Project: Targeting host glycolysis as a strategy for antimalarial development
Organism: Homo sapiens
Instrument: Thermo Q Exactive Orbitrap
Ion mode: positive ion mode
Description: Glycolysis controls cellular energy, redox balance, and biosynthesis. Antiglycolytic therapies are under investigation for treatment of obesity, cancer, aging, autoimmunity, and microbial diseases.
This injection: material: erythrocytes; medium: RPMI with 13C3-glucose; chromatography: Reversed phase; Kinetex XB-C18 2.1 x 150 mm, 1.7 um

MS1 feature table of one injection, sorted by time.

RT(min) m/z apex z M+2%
1.07 197.101 3.1e5 - -
1.07 746.695 2.9e5 - -
1.07 732.719 2.9e5 - -
1.07 548.821 2.8e5 - -
1.07 328.885 2.8e5 - -
1.07 282.816 2.6e5 - -
1.07 866.695 2.5e5 - -
1.07 432.767 2.4e5 - -
1.07 706.715 2.4e5 - -
1.07 570.740 2.3e5 - -
1.07 108.949 2.1e5 - -
1.07 882.669 2.1e5 - -
1.07 652.704 2.0e5 - -
1.07 223.025 1.9e5 - -
1.07 748.693 1.8e5 - -
1.07 680.707 1.7e5 - -
1.07 816.681 1.7e5 - -
1.07 616.809 1.7e5 - -
1.07 430.914 1.6e5 - -
1.07 166.951 1.6e5 - -
1.07 200.041 1.5e5 - -
1.07 369.250 1.4e5 - -
1.07 818.772 1.4e5 - -
1.07 106.027 1.3e5 - -
1.07 762.670 1.2e5 - -
1.07 294.939 1.1e5 - -
1.07 736.665 1.1e5 - -
1.07 738.663 9.9e4 - -
1.07 181.095 9.0e4 - -
1.08 596.744 2.0e5 - -
1.08 332.832 1.7e5 - -
1.08 360.958 1.6e5 - -
1.08 187.073 1.4e5 - -
1.08 374.808 1.3e5 - -
1.08 610.721 1.3e5 - -
1.09 444.794 3.4e5 - -
1.09 184.095 3.4e5 - -
1.09 253.120 2.8e5 - -
1.09 126.921 2.1e5 - -
1.09 231.989 2.0e5 - -
1.09 246.182 1.9e5 - -
1.09 178.059 1.9e5 - -
1.09 458.769 1.8e5 - -
1.09 227.116 1.7e5 - -
1.09 429.241 1.5e5 - -
1.09 194.033 1.2e5 - -
1.10 245.115 3.4e5 - -
1.10 261.053 3.2e5 - -
1.10 806.904 2.6e5 - -
1.10 249.052 2.6e5 - -
1.10 325.178 2.6e5 - -
1.10 181.073 2.4e5 - -
1.10 177.089 2.3e5 - -
1.10 756.889 2.3e5 - -
1.10 442.961 2.3e5 - -
1.10 524.926 2.2e5 - -
1.10 592.913 2.1e5 - -
1.10 229.120 2.1e5 - -
1.10 676.874 2.0e5 - -
1.10 189.053 1.8e5 - -
1.10 193.063 1.7e5 - -
1.10 231.099 1.5e5 - -
1.10 265.120 1.3e5 - -
1.11 620.914 3.9e5 - -
1.11 171.053 3.4e5 - -
1.11 838.852 3.3e5 - -
1.11 704.875 3.2e5 - -
1.11 822.878 3.1e5 - -
1.11 672.927 3.1e5 - -
1.11 456.938 2.9e5 - -
1.11 484.939 2.6e5 - -
1.11 237.146 2.6e5 - -
1.11 487.033 2.5e5 - -
1.11 374.974 2.5e5 - -
1.11 638.981 2.5e5 - -
1.11 718.851 2.4e5 - -
1.11 153.100 2.3e5 - -
1.11 424.990 2.3e5 - -
1.11 660.900 2.3e5 - -
1.11 220.106 2.2e5 - -
1.11 566.902 2.2e5 - -
1.11 636.888 2.2e5 - -
1.11 508.952 2.1e5 - -
1.11 388.950 2.0e5 - -
1.11 576.939 1.8e5 - -
1.11 289.160 1.7e5 - -
1.11 772.863 1.7e5 - -
1.11 458.935 1.7e5 - -
1.11 201.089 1.6e5 - -
1.11 540.899 1.2e5 - -
1.11 662.898 1.1e5 - -
1.13 319.012 3.7e5 - -
1.13 357.003 2.7e5 - -
1.13 675.034 2.7e5 - -
1.13 847.049 2.2e5 - -
1.13 226.105 2.0e5 - -
1.13 359.000 1.8e5 - -
1.13 255.063 1.6e5 - -
1.13 167.079 1.2e5 - -
1.13 309.204 1.0e5 - -
1.14 729.045 3.3e5 - -
1.14 661.058 3.1e5 - -
1.14 65.271 2.7e5 - -
1.14 645.084 2.5e5 - -
1.16 187.031 3.6e5 - -
1.16 110.072 3.1e5 - -
1.16 237.091 2.8e5 - -
1.16 392.157 2.3e5 - -
1.16 496.178 2.0e5 - -
1.17 323.145 3.7e5 - -
1.17 195.175 3.7e5 - -
1.17 293.026 3.4e5 - -
1.17 348.111 3.2e5 - -
1.17 81.071 2.9e5 - -
1.17 216.064 2.7e5 - -
1.17 235.205 2.7e5 - -
1.17 229.089 2.5e5 - -
1.17 125.096 2.4e5 - -
1.17 139.039 2.3e5 - -
1.17 141.066 2.2e5 - -
1.17 150.027 2.2e5 - -
1.17 93.071 1.9e5 - -
1.18 163.060 3.7e5 - -
1.18 88.077 3.5e5 - -
1.18 157.134 3.2e5 - -
1.18 229.062 3.1e5 - -
1.18 290.076 3.0e5 - -
1.18 200.085 3.0e5 - -
1.18 115.051 3.0e5 - -
1.18 153.128 2.9e5 - -
1.18 100.039 2.7e5 - -
1.18 331.091 2.6e5 - -
1.18 99.045 2.5e5 - -
1.18 200.044 2.4e5 - -
1.18 173.092 2.3e5 - -
1.18 97.040 2.3e5 - -
1.18 111.081 2.1e5 - -
1.18 217.159 1.8e5 - -
1.18 227.164 1.7e5 - -
1.19 139.112 3.2e5 - -
1.19 173.129 3.1e5 - -
1.19 75.056 2.7e5 - -
1.19 328.080 2.4e5 - -
1.19 95.086 2.0e5 - -
1.19 223.064 1.9e5 - -
1.19 72.045 1.7e5 - -
1.20 135.102 3.7e5 - -
1.20 143.082 3.7e5 - -
1.20 136.022 3.6e5 - -
1.20 127.076 2.6e5 - -
1.20 126.055 2.1e5 - -
1.20 137.133 2.0e5 - -
1.20 85.066 1.9e5 - -
1.21 176.128 3.8e5 - -
1.21 233.982 3.2e5 - -
1.21 168.066 3.0e5 - -
1.21 143.107 2.8e5 - -
1.21 113.060 2.5e5 - -
1.45 177.007 3.1e5 - -
1.46 176.976 3.3e5 - -
1.47 212.934 3.8e5 - -
1.47 134.956 3.6e5 - -
1.47 146.488 2.9e5 - -
1.48 326.945 3.3e5 - -
1.48 170.918 3.2e5 - -
1.48 212.955 1.4e5 - -
1.49 79.110 3.7e5 - -
1.49 193.954 3.7e5 - -
1.49 290.948 1.7e5 - -
1.51 79.105 3.4e5 - -
1.51 890.649 2.5e5 - -
1.52 160.031 1.9e5 - -
1.53 299.962 3.1e5 - -
1.54 193.159 1.2e5 - -
1.55 264.969 1.2e5 - -
1.56 209.944 1.4e5 - -
1.58 255.963 3.7e5 - -
1.60 180.947 3.0e5 - -
1.60 170.956 1.4e5 - -
1.60 137.504 1.4e5 - -
1.60 126.494 1.4e5 - -
1.60 274.965 9.4e4 - -
1.61 186.956 3.4e5 - -
1.61 186.928 1.6e5 - -
1.61 196.178 8.4e4 - -
1.62 157.084 3.9e5 - -
1.62 141.959 3.7e5 - -
1.62 257.248 2.9e5 - -
1.62 123.044 2.8e5 - -
1.62 172.977 1.5e5 - -
1.62 135.945 1.5e5 - -
1.62 197.945 1.3e5 - -
1.62 141.102 1.0e5 - -
1.63 88.077 3.3e5 - -
1.63 236.975 3.3e5 - -
1.63 97.996 2.6e5 - -
1.63 125.071 2.5e5 - -
1.63 200.972 1.2e5 - -
1.64 117.092 1.1e5 - -
1.64 191.978 9.7e4 - -
1.66 191.049 2.6e5 - -
1.66 166.943 2.2e5 - -
1.66 331.077 1.2e5 - -
1.67 80.050 3.3e5 - -
1.67 180.984 3.0e5 - -
1.67 424.052 1.3e5 - -
1.67 324.403 1.0e5 - -
1.68 439.017 2.8e5 - -
1.68 208.981 2.3e5 - -
1.68 226.947 2.2e5 - -
1.68 721.478 2.2e5 - -
1.68 219.973 1.9e5 - -
1.68 229.155 1.1e5 - -
1.68 144.102 1.0e5 - -
1.69 233.059 3.2e5 - -
1.69 78.992 2.8e5 - -
1.69 270.980 1.1e5 - -
1.70 664.116 1.2e5 - -
1.70 166.946 1.0e5 - -
1.70 139.053 7.6e4 - -
1.70 291.065 7.6e4 - -
1.71 757.152 3.7e5 - -
1.71 255.989 1.3e5 - -
1.72 211.962 3.2e5 - -
1.72 335.955 3.2e5 - -
1.72 311.996 3.1e5 - -
1.72 185.920 9.6e4 - -
1.73 118.508 3.9e5 - -
1.73 332.562 3.3e5 - -
1.73 257.941 2.5e5 - -
1.73 133.931 1.2e5 - -
1.73 158.154 1.0e5 - -
1.73 393.286 8.4e4 - -
1.74 758.100 2.6e5 - -
1.74 211.944 7.0e4 - -
1.75 141.091 1.9e5 - -
1.76 241.155 2.8e5 - -
1.76 165.938 2.3e5 - -
1.76 797.212 1.6e5 - -
1.76 141.102 1.1e5 - -
1.77 149.941 3.5e5 - -
1.77 236.992 2.0e5 - -
1.77 311.091 1.5e5 - -
1.77 170.918 1.3e5 - -
1.78 203.931 3.3e5 - -
1.78 721.195 1.7e5 - -
1.78 163.133 9.7e4 - -
1.78 197.945 9.5e4 - -
1.78 239.162 8.9e4 - -
1.78 139.050 6.0e4 - -
1.79 134.957 1.7e5 - -
1.80 841.502 2.4e5 - -
1.80 189.123 9.8e4 - -
1.80 191.165 8.1e4 - -
1.80 398.976 7.3e4 - -
1.81 757.201 2.3e5 - -
1.81 757.154 1.7e5 - -
1.81 225.010 9.9e4 - -
1.81 220.954 8.9e4 - -
1.81 399.988 8.1e4 - -
1.81 196.178 7.8e4 - -
1.83 152.074 2.2e5 - -
1.83 230.983 1.7e5 - -
1.83 352.055 8.9e4 - -
1.83 235.169 7.8e4 - -
1.84 688.503 2.9e5 - -
1.84 421.318 9.0e4 - -
1.85 178.167 2.3e5 - -
1.85 346.038 2.2e5 - -
1.85 171.149 8.9e4 - -
1.85 297.083 8.7e4 - -
1.86 257.248 2.1e5 - -
1.86 205.928 7.9e4 - -
1.86 239.237 6.4e4 - -
1.87 631.130 3.0e5 - -
1.87 157.043 2.5e5 - -
1.87 78.014 1.7e5 - -
1.87 263.934 6.9e4 - -
1.87 157.134 6.8e4 - -
1.88 155.143 6.7e4 - -
1.89 688.457 1.5e5 - -
1.89 313.144 1.5e5 - -
1.89 186.928 1.4e5 - -
1.90 108.001 1.4e5 - -
1.91 251.070 1.8e5 - -
1.91 167.143 1.6e5 - -
1.91 688.597 1.5e5 - -
1.91 134.045 1.4e5 - -
1.91 111.969 7.8e4 - -
1.92 274.092 3.0e5 - -
1.92 332.562 1.9e5 - -
1.92 797.054 1.9e5 - -
1.92 117.055 1.4e5 - -
1.92 171.149 1.2e5 - -
1.92 187.108 7.7e4 - -
1.92 207.159 6.1e4 - -
1.92 363.253 5.4e4 - -
1.93 79.109 1.9e5 - -
1.93 139.054 7.0e4 - -
1.94 217.106 1.7e5 - -
1.94 118.006 1.7e5 - -
1.94 721.909 1.1e5 - -
1.94 111.045 7.4e4 - -
1.94 127.050 6.0e4 - -
1.95 213.915 2.6e5 - -
1.95 204.000 2.4e5 - -
1.95 103.000 1.1e5 - -
1.95 162.058 7.3e4 - -
1.95 421.318 7.2e4 - -
1.95 124.087 6.8e4 - -
1.95 177.091 5.4e4 - -
1.96 127.514 2.5e5 - -
1.96 122.060 2.0e5 - -
1.96 240.110 7.6e4 - -
1.96 176.953 6.3e4 - -
1.98 79.502 1.5e5 - -
1.98 170.918 1.2e5 - -
1.98 132.077 1.0e5 - -
1.99 291.929 1.8e5 - -
1.99 170.956 1.5e5 - -
1.99 152.945 7.2e4 - -
1.99 156.991 6.5e4 - -
1.99 185.117 6.2e4 - -
1.99 211.944 4.5e4 - -
2.00 236.975 2.2e5 - -
2.00 146.007 1.5e5 - -
2.01 197.945 1.6e5 - -
2.01 221.949 1.4e5 - -
2.01 215.126 7.0e4 - -
2.01 248.932 5.5e4 - -
2.01 153.066 4.4e4 - -
2.03 119.082 1.0e5 - -
2.05 100.015 3.8e5 - -
2.06 221.973 1.4e5 - -
2.06 146.118 1.1e5 - -
2.06 112.051 6.0e4 - -
2.07 187.108 1.1e5 - -
2.07 363.253 6.2e4 - -
2.07 154.086 5.1e4 - -
2.08 146.007 1.3e5 - -
2.08 145.955 1.1e5 - -
2.09 205.097 2.0e5 - -
2.09 213.959 1.8e5 - -
2.09 664.116 1.2e5 - -
2.09 174.954 1.1e5 - -
2.09 209.965 1.0e5 - -
2.09 134.956 1.0e5 - -
2.09 166.070 1.0e5 - -
2.09 185.092 5.9e4 - -
2.10 272.191 1.9e5 - -
2.10 78.014 1.6e5 - -
2.10 207.159 1.3e5 - -
2.10 109.001 1.0e5 - -
2.10 115.958 9.8e4 - -
2.10 232.956 8.8e4 - -
2.10 158.958 6.3e4 - -
2.10 115.059 5.6e4 - -
2.12 373.098 9.1e4 - -
2.13 122.060 1.8e5 - -
2.13 152.032 1.3e5 - -
2.13 229.143 1.0e5 - -
2.13 177.091 8.4e4 - -
2.13 419.315 8.2e4 - -
2.15 131.053 1.2e5 - -
2.15 147.077 1.1e5 - -
2.15 133.927 1.1e5 - -
2.15 184.961 8.9e4 - -
2.15 164.071 5.0e4 - -
2.16 119.082 1.3e5 - -
2.16 103.087 1.3e5 - -
2.16 140.082 1.1e5 - -
2.16 261.110 9.4e4 - -
2.16 111.092 8.2e4 - -
2.17 108.045 8.9e4 - -
2.17 153.055 8.5e4 - -
2.17 167.070 8.3e4 - -
2.17 221.154 8.2e4 - -
2.18 117.103 1.0e5 - -
2.18 79.109 9.9e4 - -
2.18 187.960 7.3e4 - -
2.19 79.041 2.2e5 - -
2.19 101.051 7.8e4 - -
2.19 128.082 7.7e4 - -
2.19 185.092 7.0e4 - -
2.19 136.953 6.6e4 - -
2.20 171.149 9.7e4 - -
2.20 153.066 8.5e4 - -
2.20 125.917 8.5e4 - -
2.20 185.118 7.9e4 - -
2.20 211.206 7.1e4 - -
2.20 168.917 6.4e4 - -
2.21 133.975 8.3e4 - -
2.21 79.058 7.6e4 - -
2.22 98.513 3.3e5 - -
2.22 161.060 7.7e4 - -
2.24 108.001 1.1e5 - -
2.24 100.113 8.7e4 - -
2.24 170.956 7.6e4 - -
2.25 100.015 3.5e5 - -
2.25 118.006 1.5e5 - -
